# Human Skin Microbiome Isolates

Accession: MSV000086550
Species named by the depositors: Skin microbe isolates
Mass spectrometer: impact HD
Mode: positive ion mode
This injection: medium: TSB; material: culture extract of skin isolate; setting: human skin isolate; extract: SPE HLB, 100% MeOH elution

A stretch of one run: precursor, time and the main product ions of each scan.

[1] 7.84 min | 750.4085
194.986 1
198.956 2
653.317 1
693.351 2
694.357 1
695.347 1
696.359 2
709.383 100
710.316 1
710.386 45
711.382 58
712.386 22
713.392 3
714.381 1

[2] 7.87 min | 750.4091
198.955 4
693.354 4
694.352 1
695.349 1
709.382 100
710.386 45
711.381 52
712.384 22
713.383 2
750.413 2

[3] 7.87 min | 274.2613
88.044 6
105.043 5
106.060 10
155.064 5
179.068 5
191.066 9
193.089 7
203.069 5
205.081 5
218.092 8
230.125 8
230.233 6
233.119 5
254.233 12
256.250 15
274.262 100

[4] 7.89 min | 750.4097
198.957 3
693.349 2
694.349 1
709.382 100
710.386 59
711.382 53
712.387 18
713.382 4
750.411 2

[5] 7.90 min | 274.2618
88.044 9
91.024 6
100.046 8
105.039 6
191.066 7
230.125 7
230.232 6
233.114 5
254.238 7
256.250 17
274.261 100

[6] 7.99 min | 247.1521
83.029 6
98.030 3
107.032 10
120.054 10
124.061 100
125.065 8
148.064 30
154.051 4
165.090 5
189.092 3

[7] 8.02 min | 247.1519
83.029 2
107.032 9
120.052 6
124.061 100
125.061 5
148.064 40
149.065 2
154.052 6
165.092 14
166.095 4
189.095 3
230.127 2

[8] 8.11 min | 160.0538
91.024 5
103.029 4
105.042 5
115.028 22
117.030 20
130.040 100
131.042 5
132.057 32
142.041 8
143.049 32
144.053 5
160.054 34

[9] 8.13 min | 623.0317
289.932 7
331.945 11
351.953 6
353.951 5
393.963 18
413.970 11
415.967 12
455.982 15
457.978 6
475.990 20
477.985 34
540.004 100
541.007 9
558.015 32
623.031 95

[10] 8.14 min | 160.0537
115.027 25
117.031 18
118.036 6
130.040 100
131.046 18
132.056 39
143.049 20
160.053 46

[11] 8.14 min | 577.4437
293.122 3
351.175 4
365.256 11
433.323 14
434.322 9
447.340 3
575.295 3
575.354 4
575.400 5
577.442 100

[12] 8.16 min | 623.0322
289.931 6
290.915 4
331.942 9
351.951 6
353.948 4
373.957 4
393.964 22
413.971 13
415.967 10
455.982 16
457.977 5
475.988 19
477.985 34
540.004 96
541.006 10
558.015 33
623.032 100

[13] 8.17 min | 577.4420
137.032 4
181.026 2
296.322 2
322.300 2
365.257 19
366.263 4
433.323 20
434.329 5
435.333 3
447.352 3
575.280 3
575.410 7
577.440 100

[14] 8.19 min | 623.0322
125.967 5
287.935 6
289.930 6
290.916 4
331.942 9
351.951 7
353.944 4
393.964 18
413.970 10
415.967 13
455.983 20
457.976 5
475.991 23
477.986 31
540.005 90
541.006 8
558.015 31
623.031 100

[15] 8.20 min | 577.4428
177.071 3
184.868 3
203.011 3
298.262 4
365.257 12
366.260 4
433.325 12
434.330 4
489.206 4
575.369 5
577.443 100

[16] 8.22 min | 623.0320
289.929 6
291.927 5
331.944 10
351.951 8
353.945 5
393.964 20
395.959 4
413.971 12
415.967 12
455.983 19
475.989 21
477.984 33
540.003 86
541.007 10
558.016 28
623.031 100

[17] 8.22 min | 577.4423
90.949 2
175.016 3
176.044 3
337.224 3
365.256 8
366.266 4
433.323 20
434.330 8
489.202 4
575.376 5
577.441 100

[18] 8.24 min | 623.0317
289.935 6
331.943 13
351.952 10
393.964 25
395.960 4
413.971 10
415.967 11
455.983 18
457.976 6
475.988 19
477.985 35
478.978 4
540.004 96
541.012 8
558.015 35
623.031 100

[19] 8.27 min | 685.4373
685.437 100

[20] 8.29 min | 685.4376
685.437 100

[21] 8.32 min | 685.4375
685.437 100

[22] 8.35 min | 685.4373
685.437 100

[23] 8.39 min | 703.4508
71.052 3
176.974 3
194.985 100
495.269 8
509.454 24
510.456 11
551.328 7
607.385 4
663.447 3
701.412 18
701.524 3
703.455 26

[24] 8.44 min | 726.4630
685.437 100
686.441 52
687.444 12
688.443 2
703.447 1

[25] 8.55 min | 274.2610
88.045 10
106.057 8
179.065 6
205.075 6
254.231 11
256.246 12
257.252 6
274.263 100

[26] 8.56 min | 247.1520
83.029 3
107.032 9
120.054 2
124.061 100
125.064 10
148.065 24
149.065 4
165.093 11

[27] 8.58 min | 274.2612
88.045 7
105.041 13
106.059 6
117.040 7
191.063 9
218.092 8
254.233 17
256.248 17
274.263 100

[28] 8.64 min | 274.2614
106.060 6
191.065 6
205.076 7
212.220 5
218.091 8
254.234 12
255.235 5
256.249 17
272.243 7
274.261 100

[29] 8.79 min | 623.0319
289.935 7
292.913 5
309.942 5
311.934 4
331.945 12
351.953 7
393.963 17
395.959 6
413.972 15
415.966 10
455.985 14
457.979 5
475.991 20
477.984 35
478.981 4
540.005 89
541.002 11
558.013 30
559.017 4
623.030 100

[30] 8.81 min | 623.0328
125.964 4
204.958 5
287.935 4
289.933 6
311.937 5
331.943 9
333.942 4
351.951 9
353.946 5
373.958 6
393.964 20
413.971 20
415.968 15
455.983 14
457.982 6
475.989 25
477.986 32
540.003 88
541.008 8
558.014 33
559.021 5
623.032 100

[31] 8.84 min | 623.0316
125.967 5
226.935 7
289.929 6
291.924 4
329.949 5
331.942 8
351.951 7
393.964 22
413.970 17
415.966 9
455.982 14
475.991 21
477.985 39
540.004 93
541.006 11
558.016 29
623.032 100

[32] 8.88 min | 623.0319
248.966 5
269.924 5
287.936 5
289.931 5
290.916 7
329.950 5
331.944 12
351.951 8
353.944 4
373.957 4
393.964 19
395.959 5
413.972 14
415.966 13
455.981 21
457.976 6
475.989 23
477.986 36
540.004 98
541.006 12
558.015 29
623.031 100

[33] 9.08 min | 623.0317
125.965 4
289.931 5
291.925 5
331.944 13
333.940 5
351.952 9
353.945 5
373.957 7
393.961 24
413.970 12
415.965 12
455.984 18
457.978 5
475.989 22
477.986 37
540.004 94
541.008 11
558.015 36
559.025 5
623.032 100

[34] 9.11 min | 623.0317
125.965 5
287.934 6
289.932 5
290.916 4
331.944 10
351.951 13
353.946 4
393.965 25
395.958 5
413.970 16
415.966 12
455.984 18
457.978 7
475.990 25
477.985 41
540.004 100
541.009 9
558.015 29
559.018 4
623.032 99

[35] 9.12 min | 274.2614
88.045 8
100.046 4
179.067 4
191.071 7
193.082 3
212.219 5
230.123 6
233.120 6
254.233 12
256.251 11
274.262 100

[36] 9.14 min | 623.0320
269.925 5
289.933 7
329.947 4
331.945 12
333.940 4
351.952 10
353.948 5
373.957 4
393.963 21
413.972 16
415.969 15
455.983 19
457.978 7
475.989 19
477.986 38
540.004 100
541.008 8
558.014 31
623.032 89

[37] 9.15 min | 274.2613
70.032 5
88.045 11
102.064 4
105.044 3
106.058 9
155.061 5
172.072 4
178.055 4
191.070 4
212.223 13
218.091 3
229.223 4
230.123 5
230.234 7
254.233 15
256.251 16
274.260 100

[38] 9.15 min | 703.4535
90.948 3
111.087 2
123.090 2
135.095 1
158.945 5
176.971 3
194.985 100
195.987 8
218.907 2
226.937 6
475.236 3
479.242 2
509.454 19
510.458 8
511.458 2
531.438 5
532.438 2
535.474 2
549.450 1
700.627 2
701.392 7
703.453 18

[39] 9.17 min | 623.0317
269.924 4
289.933 7
331.944 12
351.951 9
353.945 5
373.955 5
393.963 21
395.958 5
413.970 12
415.966 12
455.982 15
457.979 6
475.990 23
477.984 40
540.003 95
541.009 9
558.015 23
623.031 100

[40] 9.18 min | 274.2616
88.045 9
100.047 4
102.063 3
106.058 9
117.042 3
124.060 3
191.066 4
217.088 3
230.128 6
254.234 16
256.248 26
272.249 4
274.261 100

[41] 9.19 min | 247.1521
66.000 1
83.029 5
107.032 7
124.061 100
125.063 4
148.064 27
149.066 1
165.092 10
189.095 2

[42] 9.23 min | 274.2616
88.045 7
102.063 3
105.041 3
106.058 10
117.045 3
148.069 2
172.067 4
191.071 2
193.082 2
203.066 3
212.223 5
230.123 5
230.228 2
233.119 3
254.235 13
255.236 2
256.249 13
272.245 4
274.262 100

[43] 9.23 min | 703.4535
90.947 2
95.055 2
109.074 1
158.942 7
176.975 2
194.947 1
194.984 100
195.988 3
196.991 1
216.910 1
226.936 25
294.926 2
362.918 4
387.188 1
430.908 1
475.238 1
509.451 18
510.454 6
531.433 2
532.433 2
535.470 3
536.472 2
701.392 4
701.505 1
703.452 12

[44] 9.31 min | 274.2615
70.032 2
88.045 11
100.046 2
102.062 4
106.058 11
212.219 6
230.232 6
254.234 7
256.250 26
257.256 3
272.251 2
274.261 100

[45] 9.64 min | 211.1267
70.032 63
86.066 19
92.990 27
98.031 77
104.985 22
110.982 10
112.000 12
114.065 30
116.936 13
116.984 13
119.987 8
122.997 38
127.063 12
130.976 21
132.982 9
135.001 18
138.103 72
146.950 27
148.993 11
153.043 13
154.050 81
155.133 9
164.964 74
166.964 11
167.003 10
183.129 42
197.108 9
211.126 100

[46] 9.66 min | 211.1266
70.031 45
72.011 11
86.064 17
92.990 13
98.031 64
100.940 10
104.986 14
110.032 8
114.065 28
116.986 12
119.988 12
122.997 42
127.059 10
130.977 21
134.998 29
138.104 71
144.934 10
146.950 37
148.988 11
153.043 12
154.052 100
155.132 10
164.964 50
167.004 10
183.128 42
194.098 8
197.110 10
211.127 75

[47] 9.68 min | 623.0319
289.931 6
291.928 4
331.945 9
351.951 8
353.948 4
393.963 20
413.972 12
415.966 11
455.982 18
457.979 7
475.989 21
477.985 36
540.004 94
541.007 9
558.014 31
623.032 100

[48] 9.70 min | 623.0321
269.923 5
287.935 4
289.932 7
290.917 4
311.937 4
329.949 4
331.944 10
351.951 8
353.946 4
373.957 5
393.964 23
413.970 14
415.967 13
455.983 19
457.979 6
475.990 23
477.985 38
540.004 100
541.008 9
558.014 32
623.031 89

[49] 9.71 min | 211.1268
70.032 69
86.066 23
92.990 19
98.031 94
104.983 27
112.002 23
114.065 46
116.936 17
116.986 16
122.998 48
130.975 11
134.949 10
134.999 42
137.048 12
138.103 92
146.949 32
153.010 10
153.043 18
154.051 100
155.060 11
155.132 12
161.018 10
164.963 91
172.971 10
183.129 47
197.111 13
209.112 10
211.126 92

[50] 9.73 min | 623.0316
125.966 4
269.924 5
289.932 7
291.927 5
329.949 4
331.944 11
351.952 9
353.947 5
373.956 4
393.964 24
413.971 15
415.966 13
455.982 20
457.979 6
475.990 20
477.986 37
478.984 4
540.004 100
541.007 10
558.015 31
623.031 95

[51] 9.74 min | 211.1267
70.031 54
86.066 22
92.992 12
98.031 46
104.984 21
112.001 9
114.065 33
116.937 21
116.986 14
122.997 48
127.061 11
130.976 9
132.982 16
134.949 10
134.999 29
138.104 49
146.951 23
148.952 8
149.017 8
153.043 8
154.051 93
155.132 28
161.017 12
162.968 12
164.964 54
166.102 13
183.129 27
211.127 100
